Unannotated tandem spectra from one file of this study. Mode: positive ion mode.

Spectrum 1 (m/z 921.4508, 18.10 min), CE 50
x=70.061 y=100.0
x=110.067 y=39.9
x=155.078 y=26.4
x=254.147 y=8.8
x=127.083 y=7.7
x=86.093 y=7.5
x=72.077 y=7.0
x=263.136 y=6.6
x=71.065 y=3.7
x=83.057 y=3.5
x=226.152 y=2.6
x=93.041 y=2.5
x=235.116 y=2.5
x=111.071 y=2.3
x=404.159 y=2.2
x=115.083 y=2.1
x=136.072 y=2.1
x=80.944 y=2.0

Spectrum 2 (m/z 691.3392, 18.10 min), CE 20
x=691.339 y=100.0
x=554.827 y=6.4
x=552.236 y=6.1
x=687.087 y=5.6
x=552.571 y=5.4
x=687.338 y=5.1
x=263.137 y=4.0
x=686.836 y=4.0
x=555.327 y=3.8
x=70.062 y=3.1
x=687.587 y=2.8
x=254.148 y=2.6
x=552.905 y=2.3
x=687.838 y=2.1
x=498.284 y=2.1
x=155.079 y=2.0
x=440.673 y=1.8
x=641.322 y=1.7

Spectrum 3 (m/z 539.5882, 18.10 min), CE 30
x=70.065 y=100.0
x=263.139 y=43.0
x=110.071 y=34.4
x=155.081 y=18.5
x=127.086 y=17.3
x=213.087 y=9.1
x=264.143 y=5.6
x=310.140 y=4.8
x=71.068 y=3.8
x=312.155 y=2.9
x=379.677 y=2.8
x=372.167 y=2.5
x=367.160 y=2.3
x=450.714 y=2.0

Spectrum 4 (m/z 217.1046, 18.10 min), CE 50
x=55.934 y=100.0
x=114.971 y=60.1
x=90.948 y=36.1
x=56.965 y=29.9
x=72.937 y=16.5
x=104.987 y=16.4
x=132.982 y=8.8
x=108.958 y=8.5
x=131.974 y=8.2
x=135.945 y=8.1
x=113.964 y=8.1
x=91.054 y=7.8
x=136.953 y=7.6
x=148.977 y=7.5
x=74.931 y=7.1
x=107.950 y=7.0
x=125.961 y=6.7
x=60.044 y=6.7

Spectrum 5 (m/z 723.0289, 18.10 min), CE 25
x=86.095 y=100.0
x=591.956 y=83.4
x=591.621 y=78.3
x=592.290 y=43.8
x=540.597 y=35.0
x=540.263 y=33.4
x=367.233 y=29.9
x=70.064 y=17.5
x=540.932 y=16.8
x=592.624 y=15.8
x=395.228 y=11.7
x=155.080 y=11.2
x=143.117 y=8.3
x=464.213 y=7.0
x=368.237 y=5.7
x=655.326 y=5.5
x=87.099 y=5.1
x=419.239 y=5.0

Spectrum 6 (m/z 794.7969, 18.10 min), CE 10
x=794.798 y=100.0
x=577.275 y=4.4

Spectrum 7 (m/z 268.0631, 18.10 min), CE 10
x=245.047 y=100.0
x=268.063 y=35.0
x=227.036 y=7.3
x=246.049 y=5.8
x=263.058 y=5.3
x=244.965 y=3.5
x=203.903 y=2.4
x=228.044 y=2.4

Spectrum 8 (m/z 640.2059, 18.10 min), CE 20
x=390.136 y=100.0
x=373.109 y=17.6
x=283.077 y=12.9
x=360.125 y=12.9
x=301.088 y=12.0
x=566.168 y=9.6
x=391.139 y=8.9
x=372.125 y=7.0
x=250.097 y=5.9
x=355.098 y=4.3
x=161.094 y=2.9
x=230.046 y=2.1

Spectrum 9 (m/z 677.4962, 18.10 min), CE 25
x=580.406 y=100.0
x=677.495 y=64.5
x=581.410 y=19.7
x=453.343 y=13.1
x=563.379 y=11.1
x=337.212 y=10.6
x=336.228 y=10.3
x=210.149 y=9.1
x=354.238 y=8.0
x=659.485 y=7.9
x=436.316 y=7.8
x=562.396 y=7.1
x=227.175 y=5.9
x=228.159 y=4.8
x=454.323 y=4.2
x=660.475 y=3.4
x=209.165 y=3.4
x=244.202 y=3.2

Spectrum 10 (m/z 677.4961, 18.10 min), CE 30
x=580.406 y=100.0
x=210.149 y=97.5
x=677.495 y=75.6
x=336.228 y=57.1
x=337.212 y=49.0
x=436.316 y=37.9
x=453.343 y=31.8
x=209.165 y=31.0
x=228.159 y=29.4
x=227.175 y=24.6
x=581.410 y=21.4
x=563.379 y=20.5
x=354.238 y=20.4
x=98.096 y=16.8
x=562.396 y=14.0
x=659.484 y=13.0
x=244.202 y=11.4
x=454.323 y=10.9

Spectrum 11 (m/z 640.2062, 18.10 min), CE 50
x=250.097 y=100.0
x=238.097 y=60.1
x=237.089 y=39.7
x=91.052 y=36.4
x=168.993 y=27.0
x=235.073 y=24.8
x=210.066 y=24.3
x=140.999 y=17.6
x=209.058 y=15.8
x=283.077 y=15.7
x=249.089 y=15.2
x=105.068 y=13.9
x=221.094 y=13.6
x=143.084 y=13.2
x=268.108 y=13.1
x=237.072 y=11.3
x=105.031 y=11.2
x=271.077 y=11.1

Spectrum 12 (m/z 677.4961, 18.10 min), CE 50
x=210.149 y=100.0
x=100.112 y=68.4
x=182.154 y=64.9
x=98.096 y=46.1
x=209.165 y=33.5
x=128.071 y=25.0
x=111.044 y=17.7
x=83.086 y=12.8
x=140.071 y=11.6
x=100.076 y=8.9
x=139.087 y=8.4
x=180.138 y=6.8
x=211.152 y=6.5
x=55.054 y=6.2
x=227.175 y=6.2
x=226.191 y=5.2
x=70.065 y=5.0
x=112.076 y=4.9

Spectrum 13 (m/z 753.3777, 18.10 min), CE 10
x=654.381 y=100.0
x=514.176 y=37.3
x=753.377 y=31.9
x=655.384 y=30.2
x=357.211 y=19.5
x=458.259 y=15.2
x=515.179 y=8.0
x=147.073 y=7.6
x=656.387 y=4.0
x=459.262 y=3.1
x=358.214 y=2.9
x=443.138 y=2.6

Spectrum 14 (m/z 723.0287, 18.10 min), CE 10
x=723.028 y=100.0
x=591.621 y=5.8
x=591.956 y=4.8
x=395.227 y=2.5
x=592.289 y=2.2
x=367.232 y=1.2
x=592.623 y=0.8

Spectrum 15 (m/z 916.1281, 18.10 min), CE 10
x=916.127 y=100.0
x=178.228 y=1.0

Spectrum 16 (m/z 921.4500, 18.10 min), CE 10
x=921.784 y=100.0
x=921.450 y=67.5
x=920.892 y=0.8

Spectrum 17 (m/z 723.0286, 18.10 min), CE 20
x=591.621 y=100.0
x=591.955 y=95.1
x=592.289 y=49.7
x=86.094 y=34.7
x=367.232 y=27.9
x=592.623 y=17.9
x=395.227 y=15.2
x=540.263 y=7.4
x=540.597 y=6.8
x=368.236 y=4.9
x=723.028 y=4.5
x=396.230 y=3.2
x=540.930 y=2.6
x=143.115 y=2.5
x=592.958 y=2.2
x=655.324 y=2.0

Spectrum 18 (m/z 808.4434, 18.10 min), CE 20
x=808.443 y=100.0
x=239.114 y=4.7
x=352.198 y=2.8
x=423.235 y=2.3
x=802.773 y=1.5
x=184.074 y=1.1
x=80.948 y=0.9

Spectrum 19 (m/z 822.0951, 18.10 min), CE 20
x=822.095 y=100.0
x=129.102 y=51.5
x=86.097 y=20.1
x=246.181 y=12.2
x=393.250 y=11.1
x=229.118 y=8.1
x=746.392 y=6.8
x=276.171 y=6.6
x=101.071 y=5.6
x=357.177 y=5.4
x=698.369 y=5.0
x=746.057 y=5.0
x=120.081 y=4.8
x=570.288 y=4.6
x=748.906 y=4.6
x=522.292 y=4.5
x=816.424 y=4.4
x=471.220 y=3.6

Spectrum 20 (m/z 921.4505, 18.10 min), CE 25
x=263.136 y=100.0
x=921.450 y=41.4
x=110.068 y=25.2
x=70.062 y=20.5
x=264.139 y=12.8
x=834.406 y=12.1
x=825.075 y=8.8
x=400.195 y=8.4
x=834.072 y=8.2
x=834.740 y=8.2
x=596.246 y=8.0
x=824.741 y=7.3
x=825.410 y=7.0
x=546.713 y=5.7
x=915.781 y=5.1
x=382.185 y=4.9
x=596.748 y=4.7
x=827.852 y=3.9

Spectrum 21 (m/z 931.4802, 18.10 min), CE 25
x=261.090 y=100.0
x=150.058 y=41.1
x=215.139 y=37.4
x=279.101 y=28.4
x=183.149 y=25.9
x=70.065 y=25.7
x=187.071 y=20.0
x=316.114 y=17.8
x=101.071 y=17.0
x=211.144 y=14.7
x=397.208 y=14.6
x=86.096 y=14.5
x=353.181 y=12.0
x=102.055 y=11.2
x=262.093 y=10.0
x=84.044 y=9.5
x=243.134 y=9.0
x=104.053 y=8.8

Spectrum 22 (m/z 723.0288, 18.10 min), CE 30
x=86.094 y=100.0
x=70.063 y=41.7
x=540.263 y=34.6
x=540.597 y=31.8
x=155.079 y=23.5
x=367.233 y=15.6
x=591.955 y=15.2
x=591.621 y=14.4
x=540.931 y=13.4
x=419.239 y=11.6
x=127.084 y=8.7
x=143.116 y=8.5
x=464.213 y=8.4
x=592.290 y=8.2
x=310.138 y=7.4
x=605.791 y=7.0
x=418.207 y=7.0
x=655.326 y=6.6

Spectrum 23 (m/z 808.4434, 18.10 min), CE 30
x=239.114 y=100.0
x=352.198 y=54.3
x=423.235 y=21.7
x=195.088 y=21.5
x=350.183 y=13.5
x=222.088 y=12.7
x=167.093 y=10.9
x=211.119 y=9.4
x=353.202 y=9.1
x=240.118 y=9.0
x=166.061 y=6.9
x=808.444 y=6.7
x=110.072 y=6.0
x=769.959 y=4.9
x=251.151 y=3.8
x=184.074 y=3.7
x=770.462 y=3.7
x=86.097 y=3.4

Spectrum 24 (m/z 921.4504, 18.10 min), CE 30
x=263.136 y=100.0
x=70.061 y=58.4
x=110.067 y=55.8
x=264.139 y=14.4
x=155.078 y=10.5
x=254.147 y=7.7
x=546.713 y=7.7
x=382.184 y=7.3
x=400.196 y=7.2
x=596.246 y=6.3
x=440.672 y=6.2
x=825.075 y=5.3
x=734.032 y=5.1
x=235.116 y=5.1
x=86.093 y=5.1
x=734.366 y=4.7
x=596.750 y=4.3
x=825.409 y=4.3

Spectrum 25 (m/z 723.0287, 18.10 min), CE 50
x=70.063 y=100.0
x=86.094 y=56.2
x=110.069 y=34.4
x=155.079 y=19.2
x=127.084 y=18.5
x=213.085 y=16.5
x=310.138 y=12.0
x=225.121 y=8.1
x=175.117 y=8.0
x=419.239 y=6.6
x=185.090 y=5.3
x=197.126 y=4.9
x=143.116 y=4.7
x=217.132 y=4.5
x=402.212 y=4.0
x=71.066 y=4.0
x=209.101 y=3.8
x=235.117 y=3.7

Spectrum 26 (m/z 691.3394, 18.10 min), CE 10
x=691.589 y=100.0
x=691.339 y=65.6

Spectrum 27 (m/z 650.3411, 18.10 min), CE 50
x=70.065 y=100.0
x=110.071 y=32.2
x=86.096 y=19.3
x=213.087 y=9.6
x=235.108 y=8.8
x=155.081 y=8.1
x=115.087 y=8.1
x=287.150 y=7.1
x=209.104 y=6.2
x=120.081 y=5.7
x=127.087 y=5.4
x=112.087 y=5.1
x=350.146 y=4.5
x=71.068 y=4.4
x=84.044 y=4.2
x=254.150 y=4.1
x=298.151 y=3.9
x=195.077 y=3.7

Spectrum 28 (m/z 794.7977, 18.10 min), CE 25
x=263.138 y=100.0
x=794.798 y=59.8
x=577.274 y=55.7
x=70.064 y=36.4
x=577.776 y=35.9
x=527.740 y=25.9
x=110.070 y=23.1
x=528.242 y=16.4
x=264.142 y=14.9
x=72.080 y=13.9
x=578.277 y=12.2
x=421.700 y=10.5
x=780.413 y=6.1
x=791.596 y=5.8
x=528.742 y=4.9
x=422.202 y=4.8
x=765.585 y=4.7
x=791.797 y=4.6

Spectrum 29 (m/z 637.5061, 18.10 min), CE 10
x=637.507 y=100.0
x=191.066 y=1.4

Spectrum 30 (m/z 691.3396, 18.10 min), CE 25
x=70.065 y=100.0
x=155.081 y=36.4
x=263.139 y=32.7
x=110.071 y=23.4
x=254.150 y=13.9
x=86.096 y=13.6
x=72.081 y=9.4
x=127.087 y=7.2
x=129.102 y=7.1
x=71.069 y=4.8
x=264.143 y=4.3
x=464.213 y=4.1
x=546.714 y=4.0
x=440.675 y=3.8
x=441.175 y=3.6
x=498.284 y=3.4
x=537.708 y=2.7
x=84.081 y=2.7

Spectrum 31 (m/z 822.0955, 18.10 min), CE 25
x=129.103 y=100.0
x=86.097 y=54.3
x=246.182 y=22.2
x=101.071 y=16.6
x=229.118 y=15.3
x=276.171 y=12.7
x=393.250 y=11.5
x=120.081 y=11.4
x=201.124 y=9.3
x=84.081 y=9.1
x=357.177 y=8.9
x=471.220 y=6.8
x=570.289 y=6.8
x=130.106 y=5.3
x=522.292 y=5.2
x=822.095 y=4.7
x=457.204 y=4.6
x=84.045 y=4.5

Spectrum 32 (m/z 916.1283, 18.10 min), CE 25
x=263.136 y=100.0
x=916.128 y=53.3
x=110.068 y=47.0
x=829.086 y=20.6
x=70.061 y=19.0
x=400.195 y=14.2
x=819.754 y=13.9
x=829.420 y=13.3
x=264.139 y=13.1
x=828.751 y=11.6
x=820.086 y=10.5
x=819.418 y=9.1
x=729.045 y=8.4
x=382.185 y=7.2
x=797.421 y=6.7
x=797.923 y=6.7
x=155.078 y=5.8
x=728.709 y=5.6

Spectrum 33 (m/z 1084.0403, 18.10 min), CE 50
x=70.064 y=100.0
x=86.096 y=42.4
x=110.071 y=35.6
x=155.081 y=14.7
x=127.086 y=14.0
x=310.139 y=10.5
x=213.087 y=9.8
x=175.118 y=7.0
x=217.133 y=5.2
x=209.103 y=4.4
x=225.123 y=4.2
x=185.092 y=3.9
x=98.059 y=3.4
x=235.118 y=3.2
x=71.068 y=3.2
x=350.145 y=3.1
x=143.117 y=3.0
x=115.086 y=3.0

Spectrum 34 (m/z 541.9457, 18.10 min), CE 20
x=187.108 y=100.0
x=215.103 y=46.9
x=120.066 y=14.2
x=188.111 y=7.3
x=74.060 y=7.0
x=216.107 y=3.8
x=413.266 y=2.9
x=302.135 y=2.9
x=72.081 y=2.6
x=102.055 y=2.2

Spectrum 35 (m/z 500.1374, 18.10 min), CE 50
x=260.106 y=100.0
x=263.052 y=69.3
x=265.055 y=43.5
x=235.057 y=42.6
x=306.094 y=29.1
x=85.027 y=27.3
x=273.114 y=25.2
x=70.063 y=20.2
x=73.027 y=19.1
x=324.104 y=16.5
x=250.031 y=15.7
x=261.110 y=12.0
x=71.011 y=11.9
x=258.090 y=11.8
x=266.062 y=11.4
x=264.058 y=11.1
x=110.070 y=10.7
x=278.099 y=10.6

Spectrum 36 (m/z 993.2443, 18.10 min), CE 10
x=993.245 y=100.0
x=310.196 y=9.1
x=989.741 y=2.1

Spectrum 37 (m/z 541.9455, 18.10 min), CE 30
x=187.108 y=100.0
x=215.103 y=17.7
x=72.081 y=12.8
x=228.098 y=9.0
x=120.066 y=8.4
x=188.112 y=7.7
x=246.109 y=7.1
x=74.060 y=7.1
x=86.097 y=4.8
x=127.087 y=4.7
x=142.086 y=4.4
x=175.072 y=4.0
x=169.097 y=3.8
x=129.103 y=3.5
x=120.081 y=3.1
x=102.055 y=3.1
x=88.039 y=3.0
x=147.077 y=2.5

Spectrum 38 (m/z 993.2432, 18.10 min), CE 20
x=993.245 y=100.0
x=263.135 y=19.8
x=927.959 y=13.9
x=928.463 y=13.5
x=400.195 y=13.4
x=928.214 y=7.8
x=615.790 y=5.7
x=310.195 y=5.4
x=80.944 y=4.3
x=928.712 y=4.2
x=920.966 y=4.1
x=382.186 y=3.8
x=166.080 y=3.7
x=110.067 y=3.6
x=251.122 y=3.5
x=401.198 y=3.4
x=616.293 y=3.2
x=332.181 y=2.1

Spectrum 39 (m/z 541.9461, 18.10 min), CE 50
x=187.108 y=100.0
x=72.081 y=59.4
x=129.103 y=40.6
x=86.097 y=33.7
x=142.087 y=32.4
x=84.081 y=32.1
x=127.087 y=26.4
x=157.061 y=20.2
x=120.081 y=20.0
x=74.061 y=18.1
x=228.098 y=15.4
x=102.055 y=15.2
x=88.040 y=11.4
x=169.097 y=9.7
x=147.077 y=9.5
x=60.045 y=9.5
x=226.119 y=9.4
x=120.066 y=9.2

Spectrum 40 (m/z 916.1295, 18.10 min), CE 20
x=916.128 y=100.0
x=263.136 y=24.1
x=829.085 y=11.3
x=828.751 y=8.3
x=829.419 y=6.4
x=400.194 y=4.0
x=829.756 y=3.6
x=819.754 y=3.5
x=80.944 y=2.7
x=797.921 y=1.0

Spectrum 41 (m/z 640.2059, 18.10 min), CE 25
x=390.136 y=100.0
x=301.088 y=62.2
x=283.077 y=48.4
x=373.109 y=42.8
x=360.125 y=36.5
x=250.097 y=31.0
x=161.094 y=10.6
x=343.099 y=8.7
x=391.139 y=8.6
x=271.077 y=8.0
x=242.046 y=6.9
x=355.099 y=5.5
x=249.089 y=5.2
x=372.126 y=4.8
x=267.100 y=4.5
x=195.046 y=4.4
x=230.046 y=4.3
x=243.046 y=4.2

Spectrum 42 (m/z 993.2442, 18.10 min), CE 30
x=110.068 y=100.0
x=263.136 y=66.4
x=70.062 y=25.4
x=400.195 y=20.0
x=382.186 y=17.2
x=852.931 y=13.2
x=615.792 y=12.7
x=853.181 y=12.4
x=235.116 y=11.1
x=853.432 y=10.4
x=835.171 y=9.8
x=835.421 y=9.1
x=835.672 y=8.4
x=264.140 y=8.3
x=301.127 y=8.0
x=364.174 y=7.8
x=616.294 y=7.7
x=993.246 y=7.5

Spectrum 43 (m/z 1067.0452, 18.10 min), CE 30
x=110.071 y=100.0
x=263.138 y=42.6
x=70.065 y=16.9
x=382.187 y=11.7
x=400.197 y=10.0
x=235.118 y=10.0
x=186.123 y=7.3
x=351.177 y=7.0
x=301.129 y=6.2
x=273.134 y=6.0
x=364.176 y=5.1
x=111.074 y=5.0
x=264.142 y=4.7
x=350.146 y=3.8
x=333.166 y=3.8
x=322.151 y=3.6
x=372.167 y=3.2
x=383.189 y=3.2

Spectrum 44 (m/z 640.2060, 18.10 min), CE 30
x=301.088 y=100.0
x=283.077 y=78.9
x=250.097 y=53.8
x=390.136 y=32.6
x=360.125 y=30.6
x=373.109 y=26.0
x=271.077 y=25.8
x=343.099 y=17.2
x=249.089 y=15.3
x=161.094 y=14.9
x=268.108 y=13.1
x=243.046 y=11.3
x=195.045 y=8.8
x=302.091 y=8.0
x=267.100 y=7.8
x=265.067 y=7.4
x=238.097 y=6.6
x=242.046 y=6.3

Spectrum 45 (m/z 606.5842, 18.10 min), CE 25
x=239.114 y=100.0
x=352.198 y=28.5
x=195.088 y=20.0
x=222.087 y=15.0
x=211.119 y=9.7
x=240.118 y=9.6
x=423.235 y=8.8
x=167.093 y=8.3
x=166.061 y=5.6
x=353.201 y=5.0
x=221.103 y=3.4
x=221.129 y=3.2
x=178.232 y=3.1
x=350.182 y=3.0
x=86.097 y=3.0
x=110.071 y=2.7
x=132.102 y=2.1
x=102.055 y=2.1

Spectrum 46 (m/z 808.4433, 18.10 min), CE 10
x=808.443 y=100.0
x=178.230 y=1.6

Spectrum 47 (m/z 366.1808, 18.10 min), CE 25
x=221.107 y=100.0
x=366.181 y=74.0
x=172.097 y=10.6
x=90.976 y=3.5
x=343.882 y=3.3
x=64.977 y=2.9
x=80.948 y=2.6

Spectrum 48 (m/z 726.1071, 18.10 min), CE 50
x=86.097 y=100.0
x=102.055 y=66.3
x=84.045 y=61.8
x=110.072 y=51.1
x=173.092 y=48.9
x=70.065 y=27.5
x=101.071 y=23.3
x=201.087 y=20.4
x=155.082 y=17.9
x=84.081 y=16.0
x=129.103 y=13.2
x=131.118 y=13.1
x=129.066 y=8.6
x=56.050 y=8.2
x=115.087 y=7.1
x=215.139 y=7.0
x=268.141 y=6.7
x=87.100 y=5.9

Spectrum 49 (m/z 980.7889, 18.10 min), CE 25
x=136.076 y=100.0
x=84.045 y=24.8
x=101.071 y=13.7
x=133.061 y=12.5
x=72.081 y=8.8
x=88.040 y=8.0
x=137.079 y=7.7
x=244.093 y=7.6
x=223.108 y=6.3
x=91.055 y=4.7
x=119.049 y=4.4
x=181.098 y=4.1
x=343.198 y=3.8
x=86.097 y=3.2
x=129.102 y=3.1
x=227.067 y=3.0
x=292.129 y=2.5
x=299.140 y=2.4

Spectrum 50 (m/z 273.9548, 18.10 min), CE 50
x=84.960 y=100.0
x=180.081 y=42.0
x=56.965 y=38.5
x=176.938 y=36.4
x=105.070 y=30.3
x=102.970 y=29.7
x=181.089 y=22.7
x=120.981 y=19.9
x=194.949 y=19.7
x=182.096 y=15.0
x=158.928 y=12.9
x=196.112 y=12.2
x=55.935 y=9.2
x=208.955 y=8.9
x=86.096 y=7.3
x=79.054 y=7.1
x=67.054 y=6.4
x=91.054 y=5.6

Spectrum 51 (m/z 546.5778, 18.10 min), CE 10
x=546.577 y=100.0
x=301.873 y=1.9
x=66.982 y=1.9
x=361.310 y=1.9
x=237.293 y=1.9
x=108.107 y=1.8
x=50.934 y=1.8
x=76.051 y=1.8
x=57.924 y=1.7
x=311.178 y=1.6

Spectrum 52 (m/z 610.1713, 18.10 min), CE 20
x=70.065 y=100.0
x=263.139 y=56.3
x=88.039 y=41.2
x=110.071 y=16.0
x=186.123 y=15.4
x=87.055 y=15.3
x=577.274 y=11.2
x=72.080 y=10.0
x=305.158 y=9.7
x=264.142 y=8.8
x=241.129 y=8.1
x=577.776 y=8.1
x=488.230 y=7.8
x=488.566 y=6.8
x=213.087 y=6.5
x=224.102 y=5.7
x=101.070 y=5.3
x=351.177 y=4.9

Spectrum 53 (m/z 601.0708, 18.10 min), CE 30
x=86.097 y=100.0
x=110.072 y=93.3
x=239.114 y=62.8
x=195.088 y=26.0
x=136.076 y=20.7
x=132.102 y=17.8
x=70.066 y=16.0
x=129.103 y=16.0
x=352.198 y=15.4
x=167.093 y=15.1
x=157.134 y=12.8
x=222.088 y=11.9
x=74.061 y=10.9
x=84.081 y=10.6
x=166.061 y=8.5
x=211.119 y=8.4
x=251.151 y=7.0
x=240.118 y=6.9

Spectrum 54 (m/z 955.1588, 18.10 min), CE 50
x=86.095 y=100.0
x=70.065 y=77.4
x=110.070 y=75.4
x=84.044 y=54.7
x=84.080 y=51.7
x=102.054 y=50.1
x=173.091 y=42.7
x=201.086 y=39.0
x=129.101 y=33.7
x=183.148 y=33.0
x=101.070 y=21.9
x=167.081 y=20.9
x=150.057 y=20.3
x=213.086 y=17.3
x=267.108 y=14.5
x=155.081 y=13.8
x=131.117 y=13.6
x=242.149 y=13.3

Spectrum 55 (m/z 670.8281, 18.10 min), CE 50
x=86.096 y=100.0
x=70.064 y=89.7
x=156.076 y=65.1
x=110.071 y=38.3
x=310.139 y=28.4
x=86.059 y=26.0
x=213.086 y=24.2
x=171.076 y=22.9
x=368.156 y=18.4
x=225.123 y=16.1
x=271.103 y=15.8
x=143.081 y=15.5
x=127.086 y=13.2
x=197.128 y=12.3
x=155.081 y=8.9
x=350.146 y=8.7
x=143.117 y=8.7
x=253.093 y=8.6

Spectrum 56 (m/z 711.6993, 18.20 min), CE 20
x=263.138 y=100.0
x=711.700 y=90.8
x=186.123 y=41.1
x=577.275 y=32.1
x=110.071 y=24.9
x=70.064 y=20.1
x=351.177 y=15.6
x=264.142 y=15.4
x=577.776 y=14.9
x=72.080 y=13.2
x=214.118 y=12.5
x=676.682 y=11.8
x=676.514 y=11.6
x=709.364 y=10.7
x=709.195 y=9.7
x=676.348 y=9.1
x=421.700 y=8.1
x=709.028 y=7.7

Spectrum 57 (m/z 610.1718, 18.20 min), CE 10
x=610.172 y=100.0
x=70.065 y=11.4
x=608.170 y=3.5
x=608.455 y=3.3
x=608.313 y=3.2
x=607.883 y=3.1
x=608.026 y=2.3
x=354.675 y=1.9
x=88.039 y=1.6

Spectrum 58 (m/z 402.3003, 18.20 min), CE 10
x=402.300 y=100.0
x=379.080 y=3.5
x=378.858 y=0.9
x=379.056 y=0.9
x=171.137 y=0.6
x=361.070 y=0.6

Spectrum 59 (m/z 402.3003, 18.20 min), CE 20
x=402.300 y=100.0
x=162.112 y=3.2
x=245.114 y=2.3
x=379.080 y=1.7
x=361.069 y=1.1
x=232.928 y=0.8
x=80.947 y=0.8
x=379.056 y=0.5

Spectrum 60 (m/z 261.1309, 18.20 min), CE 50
x=84.960 y=100.0
x=56.965 y=93.9
x=165.923 y=50.6
x=93.057 y=29.8
x=183.934 y=29.4
x=261.131 y=29.2
x=147.913 y=26.7
x=102.970 y=24.9
x=129.902 y=24.4
x=111.892 y=17.1
x=120.981 y=15.3
x=91.054 y=14.2
x=193.918 y=14.1
x=106.065 y=12.2
x=55.054 y=11.3
x=55.934 y=10.7
x=120.081 y=10.2
x=79.054 y=9.6

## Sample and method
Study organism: Homo sapiens
Study: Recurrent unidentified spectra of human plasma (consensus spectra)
